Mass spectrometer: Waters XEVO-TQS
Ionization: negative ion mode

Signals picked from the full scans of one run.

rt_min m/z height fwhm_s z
5.88 316.435 3.1e6 16 -
5.88 286.917 3.0e6 39 -
5.91 283.331 1.0e7 10 -
5.91 283.011 9.1e6 10 -
5.91 283.395 8.9e6 12 -
5.91 283.075 8.5e6 16 -
5.91 283.459 7.9e6 29 -
5.91 282.947 7.1e6 27 -
5.91 219.170 6.9e6 55 -
5.91 282.883 6.6e6 45 -
5.91 282.755 6.4e6 14 -
5.91 316.883 5.4e6 16 -
5.91 247.985 5.3e6 61 -
5.91 248.049 4.8e6 47 -
5.91 218.594 4.6e6 86 -
5.91 283.587 4.5e6 35 -
5.91 316.755 4.1e6 35 -
5.91 316.819 4.0e6 35 -
5.91 136.051 3.9e6 45 -
5.91 316.691 3.9e6 29 -
5.91 136.307 2.9e6 20 -
5.91 183.695 2.7e6 43 -
5.91 283.651 2.7e6 14 -
5.91 377.454 2.2e6 20 -
5.95 309.327 8.9e6 12 -
5.95 226.662 5.1e6 35 -
5.95 325.335 2.7e6 20 -
5.95 162.947 2.3e6 16 -
5.98 309.135 9.6e6 16 -
5.98 309.263 9.5e6 14 -
5.98 309.071 9.0e6 18 -
5.98 308.943 8.2e6 18 -
5.98 308.815 6.9e6 20 -
5.98 224.741 6.5e6 84 -
5.98 308.751 6.1e6 16 -
5.98 178.316 6.0e6 27 -
5.98 247.537 5.7e6 73 -
5.98 316.499 3.9e6 14 -
5.98 248.113 3.8e6 14 -
5.98 316.627 3.5e6 33 -
5.98 219.362 3.2e6 22 -
5.98 183.823 3.2e6 29 -
5.98 162.819 3.0e6 10 -
5.98 224.293 3.0e6 14 -
5.98 391.091 2.7e6 10 -
6.02 309.199 1.0e7 12 -
6.02 309.007 7.9e6 18 -
6.02 308.879 5.9e6 22 -
6.02 224.613 5.8e6 51 -
6.02 225.061 5.0e6 94 -
6.02 225.125 4.8e6 41 -
6.02 226.854 4.7e6 51 -
6.02 229.288 4.7e6 37 -
6.02 213.343 4.3e6 22 -
6.02 226.406 3.6e6 29 -
6.02 226.342 3.1e6 8 -
6.02 249.714 3.1e6 12 -
6.02 236.780 2.8e6 22 -
6.05 180.429 6.4e6 39 -
6.05 224.677 6.4e6 59 -
6.05 229.160 6.1e6 122 -
6.05 367.145 5.3e6 24 -
6.05 224.549 5.1e6 51 -
6.05 181.197 4.6e6 43 -
6.05 308.623 4.4e6 14 -
6.08 299.531 1.7e7 14 -
6.08 366.825 6.5e6 27 -
6.08 366.889 6.2e6 27 -
6.08 367.017 5.5e6 37 -
6.08 366.761 4.8e6 24 -
6.08 367.209 4.4e6 16 -
6.08 247.409 4.4e6 49 -
6.08 367.273 4.3e6 24 -
6.08 366.697 4.2e6 24 -
6.12 426.946 1.2e7 8 -
6.12 247.857 6.0e6 55 -
6.12 377.390 3.6e6 20 -
6.15 159.745 7.4e6 20 -
6.15 159.873 5.4e6 12 -
6.15 159.937 5.2e6 16 -
6.15 224.421 4.4e6 24 -
6.19 147.001 1.7e7 24 -
6.19 146.617 1.6e7 20 -
6.19 146.937 1.6e7 29 -
6.19 147.194 1.6e7 18 -
6.19 146.873 1.6e7 27 -
6.19 146.681 1.6e7 27 -
6.19 146.553 1.5e7 24 -
6.19 147.130 1.5e7 27 -
6.19 305.294 1.4e7 10 -
6.19 146.489 1.2e7 20 -
6.19 146.425 1.1e7 27 -
6.19 323.094 1.0e7 20 -
6.19 323.222 9.7e6 14 -
6.19 323.030 9.6e6 18 -
6.19 175.434 9.5e6 18 -
6.19 323.414 9.3e6 12 -
6.19 434.821 8.8e6 8 -
6.19 305.358 8.6e6 12 -
6.19 434.757 8.1e6 8 -
6.19 147.322 7.2e6 20 -
6.19 434.501 6.2e6 8 -
6.19 160.001 5.9e6 14 -
6.19 226.534 4.8e6 18 -
6.19 276.992 4.6e6 10 -
6.19 175.818 4.6e6 8 -
6.19 159.809 4.3e6 8 -
6.19 227.175 3.3e6 10 -
6.22 304.397 1.5e7 12 -
6.22 174.345 1.3e7 18 -
6.22 147.258 1.0e7 24 -
6.22 304.333 7.9e6 8 -
6.22 157.312 7.3e6 24 -
6.22 434.693 6.5e6 8 -
6.22 184.143 3.8e6 18 -
6.25 396.662 1.5e7 65 -
6.25 113.381 1.2e7 80 -
6.25 323.158 9.8e6 14 -
6.25 322.902 9.0e6 16 -
6.25 322.774 8.3e6 14 -
6.25 322.966 8.3e6 18 -
6.25 322.710 7.9e6 14 -
6.25 323.286 7.9e6 16 -
6.25 228.967 7.5e6 90 -
6.25 323.478 7.1e6 12 -
6.25 229.032 6.4e6 104 -
6.25 166.981 6.1e6 41 -
6.25 166.853 5.5e6 35 -
6.25 228.583 5.1e6 47 -
6.25 184.015 4.5e6 51 -
6.29 183.439 1.7e7 65 -
6.29 322.838 9.6e6 16 -
6.29 219.106 8.0e6 104 -
6.29 183.503 7.3e6 49 -
6.29 229.096 7.0e6 90 -
6.29 396.470 6.7e6 29 -
6.29 228.839 6.5e6 71 -
6.29 229.224 6.4e6 45 -
6.29 247.729 5.7e6 47 -
6.29 228.519 4.4e6 59 -
6.29 184.079 4.3e6 14 -
6.29 179.276 4.3e6 37 -
6.32 396.406 7.1e6 18 -
6.32 367.081 5.8e6 31 -
6.32 180.365 5.4e6 43 -
6.32 397.366 5.2e6 31 -
6.32 366.953 5.1e6 47 -
6.32 247.473 4.8e6 43 -
6.32 218.658 4.3e6 12 -
6.36 166.789 5.2e6 39 -
6.36 156.223 5.1e6 27 -
6.36 226.790 5.0e6 41 -
6.39 133.169 1.5e7 49 -
6.39 132.401 1.3e7 41 -
6.39 133.233 9.8e6 53 -
6.39 337.180 8.8e6 14 -
6.39 224.485 6.3e6 53 -
6.39 262.905 5.5e6 10 -
6.42 232.553 1.8e7 22 -
6.42 234.666 1.5e7 37 -
6.42 230.824 1.4e7 18 -
6.42 234.987 1.4e7 22 -
6.42 230.953 1.3e7 22 -
6.42 230.888 1.3e7 27 -
6.42 234.474 1.2e7 24 -
6.42 132.337 1.2e7 22 -
6.42 230.632 1.2e7 20 -
6.42 231.081 9.4e6 41 -
6.42 136.499 8.5e6 53 -
6.42 235.115 8.3e6 37 -
6.42 236.844 8.2e6 35 -
6.42 135.218 8.1e6 33 -
6.42 234.282 8.1e6 49 -
6.42 236.716 8.0e6 43 -
6.42 136.435 7.8e6 18 -
6.42 136.563 7.7e6 53 -
6.42 236.523 7.4e6 31 -
6.42 236.395 5.6e6 10 -
6.42 230.248 5.4e6 22 -
6.42 346.720 5.3e6 24 -
6.42 237.100 5.2e6 12 -
6.46 234.795 1.7e7 24 -
6.46 234.538 1.6e7 18 -
6.46 232.489 1.6e7 41 -
6.46 232.361 1.5e7 22 -
6.46 234.923 1.4e7 20 -
6.46 234.859 1.3e7 27 -
6.46 230.696 1.3e7 24 -
6.46 230.760 1.2e7 24 -
6.46 234.410 1.1e7 39 -
6.46 230.568 1.1e7 20 -
6.46 336.924 9.0e6 14 -
6.46 336.988 8.6e6 12 -
6.46 230.376 8.3e6 22 -
6.46 236.972 7.9e6 33 -
6.46 236.908 7.9e6 53 -
6.46 236.651 7.8e6 53 -
6.46 337.244 7.6e6 12 -
6.46 236.780 7.3e6 59 -
6.46 234.218 6.0e6 31 -
6.46 347.169 5.4e6 16 -
6.46 337.372 5.4e6 12 -
6.49 233.066 1.2e7 43 -
6.49 337.052 8.3e6 14 -
6.49 337.116 8.3e6 14 -
6.49 336.860 7.6e6 14 -
6.49 336.796 7.5e6 12 -
6.49 337.308 7.0e6 14 -
6.49 337.436 5.9e6 12 -
6.49 257.270 5.1e6 18 -
6.49 160.129 4.1e6 16 -
6.53 328.216 1.5e7 12 -
6.53 328.280 1.4e7 10 -
6.53 455.501 1.3e7 10 -
6.53 328.152 1.2e7 10 -
6.53 234.602 1.2e7 55 -
6.53 235.051 1.1e7 45 -
6.53 230.440 1.1e7 24 -
6.53 234.346 1.1e7 24 -
6.53 454.605 1.0e7 12 -
6.53 422.976 9.9e6 8 -
6.53 231.017 9.6e6 41 -
6.53 257.590 9.1e6 39 -
6.53 422.912 8.0e6 8 -
6.53 236.587 7.3e6 18 -
6.53 257.334 6.8e6 59 -
6.56 454.669 1.4e7 10 -
6.56 234.731 1.4e7 24 -
6.56 233.130 1.1e7 39 -
6.56 232.297 1.1e7 22 -
6.56 257.526 8.0e6 59 -
6.56 257.846 7.7e6 112 -
6.56 258.038 6.8e6 45 -
6.56 257.910 6.5e6 88 -
6.56 228.775 6.4e6 100 -
6.56 166.917 5.3e6 71 -
6.56 160.001 4.5e6 31 -
6.56 237.036 4.5e6 37 -
6.59 397.302 9.2e6 86 -
6.59 231.145 5.3e6 24 -
6.59 283.331 4.6e6 16 -
6.63 233.194 8.4e6 43 -
6.63 253.940 7.3e6 90 -
6.66 396.918 1.3e7 14 -
6.66 396.726 1.3e7 67 -
6.66 397.110 1.2e7 33 -
6.66 396.598 9.6e6 63 -
6.70 263.097 7.0e6 51 -
6.70 347.041 4.4e6 16 -
6.73 366.889 1.4e7 12 -
6.73 257.718 7.9e6 100 -
6.73 262.905 6.9e6 55 -
6.73 263.225 4.9e6 27 -
6.76 469.138 1.7e7 14 -
6.76 469.202 1.6e7 14 -
6.76 468.946 1.6e7 14 -
6.76 468.882 1.5e7 16 -
6.76 468.818 1.5e7 10 -
6.76 469.010 1.5e7 12 -
6.76 469.074 1.4e7 12 -
6.76 469.266 1.4e7 14 -
6.76 468.754 1.2e7 16 -
6.76 341.662 1.2e7 12 -
6.76 468.690 1.2e7 14 -
6.76 230.312 6.0e6 12 -
6.76 346.848 5.4e6 22 -
6.76 226.918 4.8e6 18 -
6.76 226.726 4.2e6 27 -
6.80 230.504 1.0e7 43 -
6.80 262.969 7.0e6 57 -
6.80 263.033 6.7e6 73 -
6.80 228.711 6.4e6 94 -
6.80 232.233 6.4e6 12 -
6.80 254.068 6.0e6 65 -
6.80 226.662 5.2e6 16 -
6.80 346.913 5.0e6 16 -
6.83 263.161 6.6e6 47 -
6.83 224.549 5.6e6 18 -
6.93 397.046 1.4e7 69 -
6.93 396.982 1.3e7 67 -
6.93 396.854 1.2e7 77 -
6.93 396.790 1.1e7 82 -
6.93 397.238 9.0e6 88 -
6.93 396.534 8.6e6 63 -
6.93 257.654 7.2e6 65 -
6.93 262.841 6.4e6 67 -
6.93 262.457 4.4e6 29 -
6.97 257.462 8.1e6 63 -
6.97 262.777 7.0e6 61 -
6.97 257.974 6.6e6 61 -
6.97 257.398 6.5e6 65 -
6.97 313.297 6.3e6 39 -
6.97 260.728 6.2e6 18 -
6.97 219.234 5.7e6 22 -
6.97 219.298 5.0e6 39 -
6.97 257.270 4.5e6 22 -
6.97 166.725 4.4e6 12 -
7.00 353.123 1.4e7 12 -
7.00 352.995 1.2e7 10 -
7.00 353.059 1.2e7 14 -
7.00 353.187 1.1e7 14 -
7.00 352.931 1.0e7 16 -
7.00 397.174 1.0e7 94 -
7.00 352.803 9.9e6 10 -
7.00 353.443 9.8e6 14 -
7.00 352.867 9.7e6 14 -
7.00 353.315 9.7e6 14 -
7.00 353.251 9.7e6 14 -
7.00 353.379 9.2e6 16 -
7.00 353.507 8.4e6 14 -
7.00 253.876 8.1e6 63 -
7.00 261.048 5.6e6 22 -
7.00 260.536 5.6e6 20 -
7.00 333.851 5.1e6 10 -
7.00 260.664 4.8e6 31 -
7.00 228.839 4.5e6 12 -
7.00 261.176 4.1e6 16 -
7.04 313.233 7.7e6 24 -
7.04 310.352 7.1e6 22 -
7.04 310.416 6.9e6 41 -
7.04 333.915 6.7e6 14 -
7.04 347.169 5.2e6 27 -
7.04 262.521 5.1e6 35 -
7.04 333.595 4.8e6 18 -
7.04 333.787 4.7e6 24 -
7.04 228.647 4.4e6 18 -
7.07 260.984 6.1e6 18 -
7.07 260.600 4.9e6 39 -
7.07 247.281 3.7e6 16 -
7.10 474.260 5.1e6 18 -
7.10 261.112 4.6e6 10 -
7.14 474.132 6.9e6 8 -
7.14 474.388 6.4e6 10 -
7.14 474.196 6.1e6 10 -
7.14 397.366 6.0e6 24 -
7.14 474.324 6.0e6 14 -
7.14 474.068 5.8e6 10 -
7.14 474.580 5.5e6 16 -
7.14 448.715 4.7e6 14 -
7.14 260.792 4.5e6 37 -
7.17 474.452 5.8e6 18 -
7.17 147.194 5.0e6 37 -
7.17 474.516 4.6e6 22 -
7.17 347.041 4.4e6 16 -
7.27 163.267 6.3e6 57 -
7.27 489.050 5.7e6 8 -
7.27 489.306 4.2e6 10 -
7.31 226.854 8.5e6 8 -
7.31 311.825 4.8e6 22 -
7.34 160.001 4.5e6 12 -
7.38 334.043 5.6e6 47 -
7.38 212.383 5.4e6 18 -
7.41 333.659 5.6e6 12 -
7.55 488.666 1.4e7 10 -
7.55 219.042 7.2e6 110 -
7.55 137.139 4.9e6 37 -
7.58 488.602 1.3e7 12 -
7.58 489.434 1.1e7 10 -
7.58 489.370 9.8e6 12 -
7.58 218.850 8.0e6 86 -
7.58 253.428 7.4e6 31 -
7.58 449.547 7.4e6 12 -
7.58 448.651 4.8e6 29 -
7.61 488.986 1.4e7 14 -
7.61 489.306 1.3e7 10 -
7.61 489.050 1.2e7 10 -
7.61 488.922 1.2e7 12 -
7.61 489.114 1.2e7 12 -
7.61 488.794 1.1e7 16 -
7.61 253.620 9.1e6 53 -
7.61 253.492 9.0e6 27 -
7.61 253.556 8.9e6 102 -
7.61 488.730 8.8e6 12 -
7.61 253.364 8.4e6 90 -
7.61 253.300 8.4e6 18 -
7.61 156.223 7.9e6 67 -
7.61 136.435 5.5e6 35 -
7.65 489.242 1.1e7 10 -
7.65 219.170 7.7e6 67 -
7.68 278.657 6.0e6 31 -
7.71 278.721 9.9e6 18 -
7.71 279.041 8.8e6 24 -
7.71 278.913 8.0e6 35 -
7.71 61.827 7.0e6 10 -
7.71 162.435 6.1e6 18 -
7.71 284.035 4.9e6 20 -
7.75 276.608 5.8e6 16 -
7.78 379.503 7.5e6 18 -
7.82 378.862 1.0e7 37 -
7.85 503.775 1.3e7 8 -
7.85 504.928 1.2e7 8 -
7.85 505.120 1.2e7 8 -
7.85 505.248 1.1e7 8 -
7.85 379.247 8.7e6 41 -
7.85 278.849 8.7e6 39 -
7.85 278.785 7.8e6 24 -
7.88 311.825 7.0e6 12 -
7.95 339.677 7.8e6 16 -
7.99 378.734 1.1e7 45 -
7.99 379.118 1.0e7 35 -
